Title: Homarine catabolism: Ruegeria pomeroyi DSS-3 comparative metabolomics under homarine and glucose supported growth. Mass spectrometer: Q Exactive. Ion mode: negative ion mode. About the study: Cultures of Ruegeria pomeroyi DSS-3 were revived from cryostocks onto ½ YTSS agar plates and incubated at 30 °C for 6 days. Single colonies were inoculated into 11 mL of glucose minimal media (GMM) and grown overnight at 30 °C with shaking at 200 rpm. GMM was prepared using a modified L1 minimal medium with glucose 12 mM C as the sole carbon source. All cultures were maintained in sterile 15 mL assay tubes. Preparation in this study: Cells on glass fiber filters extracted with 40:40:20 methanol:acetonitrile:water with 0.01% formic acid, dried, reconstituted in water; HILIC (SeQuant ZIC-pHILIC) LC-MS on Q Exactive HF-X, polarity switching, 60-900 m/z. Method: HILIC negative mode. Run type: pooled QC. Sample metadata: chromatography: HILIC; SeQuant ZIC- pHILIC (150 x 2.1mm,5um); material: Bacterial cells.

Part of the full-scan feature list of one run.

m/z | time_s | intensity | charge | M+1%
158.0463 | 344 | 3.2e4 | - | -
117.0909 | 344 | 3.0e4 | - | -
100.9843 | 345 | 9.8e4 | - | -
89.0231 | 345 | 8.4e4 | - | -
61.0163 | 346 | 7.3e4 | - | -
162.0777 | 346 | 5.9e4 | - | -
184.0621 | 346 | 5.2e4 | - | -
225.0889 | 346 | 4.5e4 | - | -
265.1573 | 346 | 4.4e4 | - | -
112.0141 | 346 | 4.0e4 | - | -
74.9924 | 346 | 3.9e4 | - | -
157.0511 | 347 | 1.3e5 | - | -
123.0665 | 347 | 4.5e4 | - | -
99.9246 | 347 | 3.1e4 | - | -
227.3330 | 347 | 3.1e4 | - | -
61.0263 | 348 | 4.2e4 | - | -
89.0132 | 348 | 3.1e4 | - | -
61.0167 | 350 | 6.5e4 | - | -
135.0302 | 352 | 4.8e4 | - | -
191.0930 | 352 | 4.6e4 | - | -
107.0368 | 352 | 4.1e4 | - | -
98.0348 | 352 | 4.0e4 | - | -
160.0619 | 352 | 3.9e4 | - | -
204.0885 | 352 | 3.1e4 | - | -
164.0708 | 352 | 1.1e5 | - | -
250.1448 | 352 | 3.7e4 | - | -
164.0344 | 353 | 4.1e4 | - | -
294.1794 | 354 | 3.9e4 | - | -
95.9829 | 354 | 3.7e4 | - | -
165.0192 | 354 | 3.1e4 | - | -
61.0036 | 355 | 4.1e4 | - | -
85.0395 | 355 | 4.1e4 | - | -
79.9561 | 357 | 3.0e4 | - | -
241.2170 | 359 | 3.7e4 | - | -
115.0752 | 360 | 1.0e5 | - | -
337.3308 | 360 | 3.5e4 | - | -
166.9565 | 360 | 3.0e4 | - | -
82.9597 | 361 | 3.5e4 | - | -
84.0272 | 362 | 4.6e4 | - | -
174.0776 | 362 | 3.7e4 | - | -
